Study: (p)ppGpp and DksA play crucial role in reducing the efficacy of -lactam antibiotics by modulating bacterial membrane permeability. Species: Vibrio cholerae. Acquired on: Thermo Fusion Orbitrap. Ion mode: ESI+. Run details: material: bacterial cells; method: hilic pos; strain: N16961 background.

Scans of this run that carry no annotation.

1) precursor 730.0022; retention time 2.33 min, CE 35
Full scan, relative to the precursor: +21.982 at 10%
#MZ,rel. int.
54.0586,411
68.9448,415
91.9667,621
96.1267,398
108.9933,746
128.8925,417
188.1559,396
197.9729,615
212.0144,539
249.8728,436
303.9804,1000
356.9839,544
359.9482,490
498.1449,406
533.3322,532

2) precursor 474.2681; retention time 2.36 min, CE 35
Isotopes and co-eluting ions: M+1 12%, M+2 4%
#MZ,rel. int.
56.9866,27
58.9188,28
59.0607,1000
60.0640,59
83.9365,28
112.8960,70
114.8933,62
160.8294,29
252.1687,33
396.0301,32
457.4074,37

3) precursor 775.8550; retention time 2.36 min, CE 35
#MZ,rel. int.
56.0704,301
71.8915,265
81.0753,215
88.9749,205
102.0200,280
112.8961,285
186.8288,705
186.8916,239
188.8261,1000
198.2257,251
239.8324,755
241.8298,911
298.0865,237
347.8356,480
349.2536,289
383.0819,276
400.8406,441
402.8369,582
434.8017,261
485.3815,289
648.2839,257

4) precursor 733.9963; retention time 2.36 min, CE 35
#MZ,rel. int.
108.9935,1000
112.8964,766
158.1028,476
301.6872,520
339.7708,494
617.1999,668

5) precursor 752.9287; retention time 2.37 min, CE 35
#MZ,rel. int.
87.9186,310
90.8866,318
112.8963,757
114.8933,420
129.9227,1000
207.9303,391
218.9032,558
253.0023,366
284.7425,375
323.8501,359
326.9072,734
379.9116,829
417.2321,388

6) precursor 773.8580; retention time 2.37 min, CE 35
#MZ,rel. int.
88.8896,300
108.8459,251
112.8792,222
147.9141,244
149.9782,215
149.9991,234
186.8286,1000
188.8261,374
239.8321,548
241.8293,544
279.3212,217
345.8402,278
346.3186,271
347.8353,456
398.8433,396
400.8396,264
553.3013,260
617.2009,261
679.9126,292
693.7775,280

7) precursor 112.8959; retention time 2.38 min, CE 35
#MZ,rel. int.
86.0068,139
95.9083,158
112.8962,1000

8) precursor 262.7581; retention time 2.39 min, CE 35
#MZ,rel. int.
59.0494,82
70.9130,44
71.0856,42
94.9299,48
112.8962,1000
114.8934,464
118.1159,41
146.8886,40
217.8349,39

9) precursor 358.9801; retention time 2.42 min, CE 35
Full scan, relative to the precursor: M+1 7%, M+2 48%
#MZ,rel. int.
59.9905,82
70.9080,73
70.9778,79
88.0220,439
93.9326,91
112.8962,143
114.8934,881
116.0533,1000
229.9736,148
255.1227,89
303.2965,74
358.9820,510

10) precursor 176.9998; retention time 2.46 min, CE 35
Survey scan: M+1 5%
#MZ,rel. int.
71.9412,196
73.0499,178
75.0068,168
136.0622,1000
149.9790,230
150.0109,202

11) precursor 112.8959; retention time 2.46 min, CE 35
#MZ,rel. int.
56.0599,217
112.8960,1000

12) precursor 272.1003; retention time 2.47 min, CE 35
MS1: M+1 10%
#MZ,rel. int.
136.0623,1000
137.0464,65

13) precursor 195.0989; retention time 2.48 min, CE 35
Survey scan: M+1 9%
#MZ,rel. int.
59.0608,1000
173.5362,20

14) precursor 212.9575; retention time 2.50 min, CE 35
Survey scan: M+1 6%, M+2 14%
#MZ,rel. int.
53.1974,882
71.2635,856
75.5539,879
79.1860,919
96.5698,785
126.6734,957
128.3624,793
138.9050,884
191.7105,1000
201.3779,863

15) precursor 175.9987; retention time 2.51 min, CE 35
#MZ,rel. int.
61.7764,732
65.3116,738
73.1207,807
75.4287,705
77.8686,763
87.4308,732
93.2083,1000
109.3581,693
114.0449,679
140.0511,713
150.6065,738
169.1832,792

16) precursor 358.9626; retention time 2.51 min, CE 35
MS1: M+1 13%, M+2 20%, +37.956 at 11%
#MZ,rel. int.
59.9905,63
76.8872,32
86.0966,48
88.0221,207
112.8959,55
114.8935,1000
116.0534,388
149.9801,31
150.0035,35
229.9739,83
249.0644,33
327.2352,37
335.0207,37

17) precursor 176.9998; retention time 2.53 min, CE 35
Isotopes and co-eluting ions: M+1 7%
#MZ,rel. int.
55.5094,289
55.6503,294
67.2993,274
136.0620,1000
140.1121,291

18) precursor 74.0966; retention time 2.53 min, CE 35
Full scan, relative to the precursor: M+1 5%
#MZ,rel. int.
72.0355,26
74.0968,1000

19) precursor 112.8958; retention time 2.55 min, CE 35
#MZ,rel. int.
60.9057,287
82.0225,250
106.9880,224
112.8959,1000

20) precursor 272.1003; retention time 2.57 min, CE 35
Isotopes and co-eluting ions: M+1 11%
#MZ,rel. int.
136.0623,1000
137.0463,111

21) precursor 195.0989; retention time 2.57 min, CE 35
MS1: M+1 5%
#MZ,rel. int.
59.0608,1000

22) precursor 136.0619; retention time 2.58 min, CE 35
#MZ,rel. int.
66.9310,16
67.0294,32
92.0247,57
94.0404,53
109.0510,24
119.0357,224
136.0623,1000

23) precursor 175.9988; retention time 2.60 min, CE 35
#MZ,rel. int.
57.3053,990
62.2852,990
63.7670,897
63.7841,1000
65.6895,916
73.2178,915
84.5460,917
87.3523,954
105.2051,920

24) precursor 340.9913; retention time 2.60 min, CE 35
#MZ,rel. int.
72.9029,48
96.9223,1000
112.8960,93
114.8933,169
149.9647,52
152.1911,49
183.2316,49
236.1978,48
263.8681,49
307.7856,58

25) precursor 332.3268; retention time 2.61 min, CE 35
#MZ,rel. int.
58.0656,326
91.0548,1000
240.2698,361

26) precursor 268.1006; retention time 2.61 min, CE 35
#MZ,rel. int.
136.0625,1000

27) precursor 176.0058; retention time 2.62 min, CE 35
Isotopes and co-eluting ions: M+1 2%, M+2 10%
#MZ,rel. int.
52.9702,820
53.8336,729
55.7392,727
56.4196,759
59.9545,839
67.2048,780
71.3906,883
84.3681,814
88.1427,853
96.1099,1000
104.4295,867
153.6143,1000
159.4160,878

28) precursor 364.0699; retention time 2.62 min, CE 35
#MZ,rel. int.
53.4834,94
64.8436,78
68.4732,91
68.7814,90
84.1578,96
84.5979,84
112.8961,317
122.3252,87
153.3987,96
173.5478,238
180.3321,104
202.5333,96
218.5404,100
347.6218,93
364.0665,1000

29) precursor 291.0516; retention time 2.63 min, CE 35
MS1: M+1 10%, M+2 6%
#MZ,rel. int.
57.0338,110
84.1094,38
108.0512,44
175.0023,1000
263.8704,46
291.0494,186

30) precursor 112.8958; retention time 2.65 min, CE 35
#MZ,rel. int.
55.0924,192
72.4657,221
78.3231,225
105.7215,212
112.8961,1000

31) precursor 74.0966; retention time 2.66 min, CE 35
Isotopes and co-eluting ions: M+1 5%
#MZ,rel. int.
51.0356,29
57.7369,34
60.3237,34
74.0969,1000

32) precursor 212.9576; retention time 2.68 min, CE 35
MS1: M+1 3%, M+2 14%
#MZ,rel. int.
51.5812,938
55.3643,759
67.1342,912
76.6061,894
77.5994,902
82.3367,909
84.8088,841
96.0977,917
103.5398,837
112.1126,1000
171.3886,984

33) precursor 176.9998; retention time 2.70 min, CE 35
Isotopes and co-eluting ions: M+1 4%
#MZ,rel. int.
51.9850,855
52.5955,796
54.6939,723
67.4252,1000
68.7569,791
68.8388,830
75.6835,842
78.1620,822
111.4699,733

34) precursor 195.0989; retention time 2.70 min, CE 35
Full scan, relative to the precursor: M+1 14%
#MZ,rel. int.
59.0607,1000

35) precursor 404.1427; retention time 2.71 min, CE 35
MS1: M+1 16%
#MZ,rel. int.
112.8960,20
136.0623,1000
268.1049,372

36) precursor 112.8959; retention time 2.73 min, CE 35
#MZ,rel. int.
64.3332,369
66.0125,417
96.2643,356
110.5041,405
112.8961,1000

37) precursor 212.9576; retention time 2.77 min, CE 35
#MZ,rel. int.
58.0655,1000
69.0822,121
117.8653,144
129.1599,115
140.0438,121
178.8403,131

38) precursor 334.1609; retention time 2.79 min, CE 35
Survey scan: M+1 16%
#MZ,rel. int.
59.0608,1000
112.8962,66

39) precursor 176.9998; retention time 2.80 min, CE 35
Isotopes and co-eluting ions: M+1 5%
#MZ,rel. int.
56.1861,772
74.7816,887
75.2164,831
93.8615,928
97.9391,921
108.8861,1000
154.3636,840

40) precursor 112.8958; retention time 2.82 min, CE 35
#MZ,rel. int.
53.2495,238
68.5490,284
78.4895,269
78.6052,231
82.2959,250
82.3941,272
98.4507,270
112.8960,1000
